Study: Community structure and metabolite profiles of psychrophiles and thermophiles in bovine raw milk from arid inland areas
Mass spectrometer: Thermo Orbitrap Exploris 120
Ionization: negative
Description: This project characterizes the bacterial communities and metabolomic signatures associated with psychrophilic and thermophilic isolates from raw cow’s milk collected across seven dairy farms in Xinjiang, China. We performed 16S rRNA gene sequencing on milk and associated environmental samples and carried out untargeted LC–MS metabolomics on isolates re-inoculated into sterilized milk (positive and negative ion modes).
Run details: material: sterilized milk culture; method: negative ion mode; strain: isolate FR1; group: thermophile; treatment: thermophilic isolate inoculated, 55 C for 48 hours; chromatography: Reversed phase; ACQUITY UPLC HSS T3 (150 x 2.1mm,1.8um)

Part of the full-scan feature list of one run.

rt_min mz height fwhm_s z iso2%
0.66 152.987 1.5e6 5 1 -
0.66 220.047 6.2e5 3 1 -
0.66 196.886 4.5e5 4 - -
0.66 264.037 4.2e5 2 1 -
0.67 165.020 9.5e5 3 1 -
0.67 161.010 4.6e5 3 1 -
0.67 196.924 4.0e5 3 - -
0.67 208.977 2.8e6 3 1 5
0.67 182.997 1.8e6 4 1 6
0.67 117.020 1.6e6 3 1 -
0.67 138.971 1.5e6 3 1 5
0.67 133.015 1.2e6 4 1 -
0.67 170.943 6.8e5 3 1 10
0.67 275.009 4.4e5 4 - -
0.67 154.966 4.3e5 3 - -
0.67 163.025 3.1e5 7 - -
0.68 253.003 8.0e5 3 1 -
0.68 222.008 2.5e6 3 1 5
0.68 147.030 7.1e5 4 1 -
0.68 181.015 5.3e5 3 1 -
0.68 195.993 3.8e5 4 - -
0.68 221.067 3.1e5 3 1 -
0.69 167.002 3.0e5 4 - -
0.69 271.014 3.1e6 4 1 4
0.69 210.008 5.0e5 3 1 -
0.70 241.981 5.3e5 2 1 10
0.70 265.094 4.5e5 3 1 -
0.70 271.991 3.9e5 3 1 9
0.70 251.003 3.2e5 5 1 -
0.70 255.019 7.1e5 2 1 -
0.71 194.906 5.4e5 2 - -
0.71 142.981 4.9e5 3 - -
0.72 136.892 7.5e5 1 - -
0.73 399.096 5.9e5 2 1 -
0.73 369.085 5.3e5 2 - -
0.73 339.075 4.7e5 2 1 -
0.73 308.068 2.9e5 2 - -
0.73 105.020 6.2e6 2 1 -
0.73 309.064 1.2e6 2 1 -
0.73 219.032 1.0e6 2 - -
0.73 175.062 9.6e5 3 1 -
0.73 189.022 6.8e5 2 - -
0.73 197.809 4.2e5 3 - -
0.73 243.019 3.8e5 3 - -
0.73 195.811 3.6e5 3 - -
0.73 397.080 3.3e5 2 1 -
0.74 203.037 2.2e6 2 1 -
0.74 309.120 8.5e5 2 1 -
0.74 279.054 6.4e5 2 1 30
0.74 249.043 4.7e5 2 - -
0.74 259.964 3.1e5 3 1 -
0.74 195.052 2.0e7 1 1 1
0.74 165.041 1.1e7 2 1 1
0.74 193.036 9.0e6 2 1 2
0.74 177.041 8.2e6 2 1 2
0.74 135.030 4.7e6 2 1 -
0.74 179.057 4.1e6 1 1 -
0.74 132.031 3.9e6 2 1 -
0.74 146.046 3.5e6 2 1 -
0.74 149.046 3.0e6 2 1 -
0.74 176.057 2.6e6 1 1 -
0.74 162.041 2.0e6 1 1 -
0.74 261.029 1.3e6 2 1 6
0.74 223.047 1.1e6 2 1 -
0.74 293.069 1.1e6 2 1 -
0.74 267.073 1.0e6 2 1 -
0.74 357.105 9.7e5 2 1 6
0.74 391.001 9.4e5 2 1 85
0.74 192.052 7.7e5 1 - -
0.74 237.062 7.6e5 1 - -
0.74 263.059 7.3e5 2 1 22
0.74 173.027 6.5e5 2 1 18
0.74 213.008 6.2e5 2 - -
0.74 103.004 5.4e5 2 - -
0.74 253.057 4.6e5 2 1 -
0.74 233.048 4.6e5 2 1 32
0.74 355.089 4.4e5 2 - -
0.74 234.063 4.3e5 2 - -
0.74 291.054 4.2e5 2 - -
0.74 206.068 4.2e5 2 - -
0.74 221.067 3.9e5 2 - -
0.74 129.020 3.8e5 2 - -
0.74 101.025 2.9e5 12 - -
0.75 128.036 1.1e7 2 1 1
0.75 187.042 2.6e6 2 1 7
0.75 170.997 1.6e6 2 1 6
0.75 257.042 1.6e6 1 1 -
0.75 191.057 1.3e6 2 1 -
0.75 187.073 1.1e6 1 1 9
0.75 207.052 8.2e5 2 1 -
0.75 190.073 6.7e5 1 - -
0.75 215.068 6.0e5 1 - -
0.75 202.041 5.3e5 2 - -
0.75 221.013 5.1e5 2 - -
0.75 204.052 4.6e5 1 - -
0.75 243.969 4.3e5 2 - -
0.75 137.987 4.2e5 2 - -
0.75 144.031 3.7e5 1 - -
0.75 315.132 3.2e5 1 - -
0.75 247.064 3.0e5 2 - -
0.75 275.059 2.9e5 2 - -
0.75 479.017 1.1e6 3 1 77
0.75 135.895 9.4e5 4 1 38
0.75 312.986 6.8e5 2 1 9
0.75 186.046 6.3e5 2 1 36
0.75 103.040 5.6e5 1 - -
0.75 155.989 4.6e5 2 - -
0.75 119.035 4.5e5 3 - -
0.75 188.057 3.2e5 3 - -
0.76 134.895 8.1e6 4 1 34
0.76 132.901 5.0e5 4 - -
0.76 304.681 4.4e5 2 - -
0.76 306.679 3.6e5 1 - -
0.76 302.683 3.4e5 1 - -
0.77 286.970 2.1e6 2 1 9
0.77 142.981 1.1e6 2 - -
0.77 158.046 6.0e5 3 1 -
0.77 209.950 3.0e5 1 - -
0.77 180.843 7.3e5 2 - -
0.77 178.845 7.1e5 2 - -
0.77 227.961 3.2e5 2 - -
0.78 629.087 4.6e5 2 1 11
0.78 566.159 3.0e5 2 1 -
0.78 187.098 8.0e5 3 1 -
0.78 421.036 6.3e5 2 1 103
0.78 437.098 2.9e5 2 1 -
0.79 539.140 4.2e5 3 1 36
0.79 163.062 3.5e5 5 - -
0.79 711.222 3.3e5 3 1 13
0.79 377.086 4.1e6 3 1 33
0.79 453.093 2.2e6 2 1 -
0.79 719.204 1.8e6 3 1 36
0.79 549.169 1.7e6 3 1 7
0.79 477.012 3.7e5 2 1 -
0.79 110.976 3.1e5 3 - -
0.80 425.071 1.4e6 2 1 34
0.80 387.115 3.8e7 3 1 4
0.80 476.109 4.5e5 2 1 -
0.80 162.987 4.1e5 3 2 -
0.80 126.905 3.1e5 1 - -
0.81 161.989 4.7e6 2 2 -
0.81 341.110 2.6e6 3 1 3
0.81 504.106 1.0e6 2 2 -
0.81 729.233 6.2e5 2 1 11
0.81 683.228 5.7e5 2 1 -
0.81 667.103 4.9e5 2 1 12
0.81 499.081 4.4e5 2 1 -
0.81 675.165 3.3e5 2 2 -
0.81 290.068 3.1e5 2 1 -
0.81 527.130 1.1e6 1 1 7
0.81 469.022 9.8e5 2 1 -
0.81 277.057 6.6e5 2 1 -
0.81 324.985 6.1e5 2 1 10
0.81 441.035 5.3e5 2 1 6
0.81 333.048 4.4e5 2 2 -
0.81 156.964 3.1e5 2 - -
0.82 459.046 7.4e5 3 1 6
0.82 185.013 6.7e5 2 - -
0.82 313.080 3.2e5 2 1 -
0.83 404.105 5.7e6 4 1 4
0.83 242.052 4.1e5 2 1 -
0.83 367.106 2.2e6 2 1 2
0.83 215.033 1.5e6 2 1 32
0.83 366.110 5.7e5 2 - -
0.83 515.163 5.1e5 1 1 -
0.83 179.057 4.5e5 3 1 -
0.83 221.067 3.2e5 2 1 -
0.84 173.046 1.7e6 3 1 -
0.84 255.063 1.6e6 2 1 2
0.84 243.099 1.0e6 2 1 -
0.84 455.103 6.2e5 2 1 4
0.84 162.997 1.7e6 2 2 -
0.84 116.929 3.5e5 4 - -
0.84 279.090 3.0e5 2 1 -
0.85 190.966 7.2e5 2 - -
0.85 194.906 2.9e5 2 - -
0.86 261.062 5.2e5 3 1 -
0.86 207.088 3.7e5 2 1 -
0.86 197.991 3.6e5 3 - -
0.88 162.979 7.5e6 4 2 -
0.88 196.997 4.8e6 1 - -
0.88 326.965 3.0e6 2 1 9
0.88 196.000 2.3e6 1 - -
0.88 286.970 1.5e6 2 1 8
0.88 137.036 1.2e6 3 1 -
0.88 300.985 1.2e6 2 1 7
0.88 212.971 8.6e5 1 1 9
0.88 273.007 8.5e5 2 2 -
0.88 285.997 7.5e5 2 2 -
0.88 163.977 7.2e5 4 2 -
0.88 169.987 6.0e5 2 2 -
0.88 149.989 5.1e5 2 - -
0.88 394.952 4.5e5 2 1 7
0.88 211.974 3.8e5 1 - -
0.88 348.947 3.7e5 4 1 9
0.88 308.952 3.5e5 2 1 9
0.88 170.005 3.4e5 3 2 -
0.88 251.114 3.4e5 2 1 -
0.88 142.981 3.3e5 2 - -
0.88 280.015 3.1e5 2 2 -
